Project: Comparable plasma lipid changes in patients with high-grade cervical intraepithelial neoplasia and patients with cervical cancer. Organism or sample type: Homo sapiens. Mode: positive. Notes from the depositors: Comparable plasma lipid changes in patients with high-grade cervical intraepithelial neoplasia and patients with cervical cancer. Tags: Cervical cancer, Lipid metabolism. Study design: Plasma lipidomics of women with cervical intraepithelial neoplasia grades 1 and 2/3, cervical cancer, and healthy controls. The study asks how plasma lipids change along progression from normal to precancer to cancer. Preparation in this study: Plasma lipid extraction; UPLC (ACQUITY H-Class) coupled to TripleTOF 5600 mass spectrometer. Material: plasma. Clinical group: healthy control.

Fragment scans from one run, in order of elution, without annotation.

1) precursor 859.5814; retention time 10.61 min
859.5838 82
859.5714 100
801.6082 5
800.5924 5
283.0477 2
75.0828 2

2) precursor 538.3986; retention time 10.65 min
538.3974 100
520.5012 21

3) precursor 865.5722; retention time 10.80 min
865.5746 90
865.5663 100
807.5986 10
783.5804 7

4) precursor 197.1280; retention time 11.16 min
197.1313 100
197.1273 55
179.1463 11
155.0888 22
155.0782 11
152.9268 17
113.0344 17
95.0663 5

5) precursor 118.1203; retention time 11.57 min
118.1224 100
118.1178 35
101.1232 12
101.1204 6
86.1035 12
86.0970 21
86.0943 9
72.0818 9
59.0783 6
58.0780 6
58.0726 12

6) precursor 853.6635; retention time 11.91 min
853.6669 58
853.6586 61
795.6434 20
795.6315 27
795.6155 69
795.6036 100
795.5797 48
794.6235 10
794.5598 10

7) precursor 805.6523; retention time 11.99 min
805.6546 75
805.6426 42
747.6302 63
747.6110 84
747.6032 100
747.5955 42
747.5839 37
746.6030 16

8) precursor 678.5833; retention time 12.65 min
678.5889 68
678.5742 100
676.7572 4
475.3596 4
442.3575 4
133.0924 4
60.0695 4
60.0608 4
59.0707 9
59.0642 23

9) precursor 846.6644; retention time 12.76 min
846.6759 70
846.6677 67
846.6553 100
788.6328 36
788.6169 56
788.6089 53
788.6010 59
788.5891 62
787.0068 7

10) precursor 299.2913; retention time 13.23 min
299.2932 100
299.2884 38
281.2440 9
267.2601 14
257.1097 9
249.2572 9
97.1035 9

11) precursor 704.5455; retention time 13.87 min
704.5516 100
704.5366 89
563.5344 11
392.2988 11
392.2764 11
59.0629 6

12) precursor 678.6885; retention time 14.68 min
678.6882 100
678.6808 79
59.0641 16
59.0576 5

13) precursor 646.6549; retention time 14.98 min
646.8483 10
646.6794 19
646.6650 65
646.6542 75
646.6434 78
646.6327 100
646.6255 51
646.6183 36
646.6003 16
646.5895 13
646.5752 10
646.5070 13
646.4962 13
646.4818 13
646.4674 13
646.4495 13
646.4207 10

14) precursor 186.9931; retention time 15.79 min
186.9951 55
186.9913 55
169.9720 40
169.9684 95
169.9610 100
145.1005 15
145.0937 10
127.9578 15
127.9546 10
83.0899 10

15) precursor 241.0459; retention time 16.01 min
241.0451 100
182.9939 21
181.9747 26
181.0248 79
181.0210 79
181.0153 16
180.9792 16
163.9944 26
139.9976 37
139.9909 37

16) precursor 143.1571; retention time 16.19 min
143.1581 100
101.1087 87
101.0078 24
84.0805 38

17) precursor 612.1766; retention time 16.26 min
612.5284 11
612.5074 27
612.4969 25
612.4865 11
612.4585 11
612.3851 11
612.3466 8
612.2067 30
612.1998 47
612.1858 91
612.1683 100
612.1578 69
612.1508 30
612.1403 11

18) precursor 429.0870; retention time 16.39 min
429.0887 100
59.0650 67

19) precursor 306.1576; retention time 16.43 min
306.1613 100
306.1539 48
243.8725 3
119.0794 3
59.0728 3

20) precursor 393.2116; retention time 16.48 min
393.2147 100
318.1376 10
281.1606 10
280.1807 10
228.9840 10
151.0263 10
150.0278 16
149.0189 21

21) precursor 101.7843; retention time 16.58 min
74.1026 26
74.0990 44
74.0965 40
60.0849 84
60.0487 100
58.0694 25

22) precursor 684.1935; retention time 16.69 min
684.2030 88
684.1956 100
684.1845 47
429.0924 11
153.0875 6

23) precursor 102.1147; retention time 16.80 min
74.1000 37
74.0976 38
72.0828 13
60.0836 100
60.0463 100
58.0681 24

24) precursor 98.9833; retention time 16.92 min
98.9834 100
81.0674 20
80.9721 20
58.0800 20
58.0682 61
57.0008 20
55.0633 20
54.9994 20
54.9857 61

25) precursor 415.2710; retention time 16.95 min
415.2769 100
415.2654 75
357.1448 7
88.1104 7
59.0651 7

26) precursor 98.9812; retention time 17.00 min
98.9833 100
80.9745 38
58.0735 19
58.0649 60
58.0595 19
54.9940 38
54.9888 60

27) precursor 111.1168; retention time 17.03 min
111.1151 76
83.0629 100
81.0497 24
70.0734 24
70.0640 24
69.0776 100
69.0706 76
68.0563 24
68.0504 24
67.0575 24
56.0564 24
55.0791 24
55.0633 24
55.0214 24
55.0172 24

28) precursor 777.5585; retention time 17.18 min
778.0091 10
777.8909 10
777.8317 10
777.6308 21
777.6071 15
777.5953 37
777.5875 63
777.5756 42
777.5677 100
777.5559 90
777.5480 63
777.5363 32
777.5165 32
777.4417 15
777.3787 15
777.2999 10

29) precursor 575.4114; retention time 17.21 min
575.4194 50
575.4093 100
493.2558 22

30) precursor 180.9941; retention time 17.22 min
180.9929 93
163.9984 29
139.9996 100
139.9946 71
139.9913 36
122.9824 43
122.9793 43
122.9762 29
122.9668 29
120.9757 22

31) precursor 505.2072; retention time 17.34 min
505.2054 100
496.8720 42
59.0652 58
59.0608 58

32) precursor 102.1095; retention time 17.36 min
74.0978 38
60.0838 55
60.0466 100
58.0683 16

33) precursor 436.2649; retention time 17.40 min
436.2668 100
419.3703 12
377.1198 21
271.9718 17
180.0286 12

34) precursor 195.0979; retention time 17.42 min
195.0988 100
163.0729 49
163.0350 49
133.0871 49
116.9747 49
89.0610 100
73.0697 24

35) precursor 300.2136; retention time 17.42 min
300.2171 24
287.1861 6
283.2442 11
283.1800 82
283.1705 100
283.1657 41
265.1730 11
177.1074 11
133.0806 11
89.0610 11

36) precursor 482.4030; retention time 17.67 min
482.4062 100
482.4000 46
465.3766 18
419.2222 9
283.1711 9

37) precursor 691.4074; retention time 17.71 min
691.4091 87
691.4017 100
413.2835 33
413.2720 93
413.2634 93
413.2548 60
301.1433 46
301.1384 40
301.1335 33

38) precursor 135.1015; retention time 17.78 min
135.1048 58
135.1015 53
135.0982 100
117.0911 10
89.0559 10
73.0772 10
73.0699 16
73.0651 42
55.0592 5

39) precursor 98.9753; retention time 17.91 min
98.9762 100
98.9720 45
82.0473 11
80.9745 5
58.0778 5
58.0670 11
57.0455 5
54.9940 11
54.9867 11

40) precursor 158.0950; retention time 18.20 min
158.0957 40
98.9777 100
98.9749 73
98.9707 27
98.0731 7
54.9889 7

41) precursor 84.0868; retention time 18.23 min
84.0896 30
84.0845 90
84.0806 100
84.0560 10
84.0482 5
84.0288 5
83.0589 5

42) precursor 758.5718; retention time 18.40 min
758.5825 39
758.5746 100
696.8809 5
696.7989 5
696.6870 5
673.7279 5
652.7985 5
643.2207 5
636.7655 5
634.6922 5
634.3256 5
571.8630 5
184.0639 5
139.9091 5

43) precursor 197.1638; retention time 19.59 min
197.1627 49
155.0796 49
152.9300 100
113.0370 100

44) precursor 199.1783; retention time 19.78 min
199.1759 26
158.0162 63
158.0109 100
158.0038 37
157.9718 16
157.0940 16
111.1167 21
98.9724 16
97.9895 10
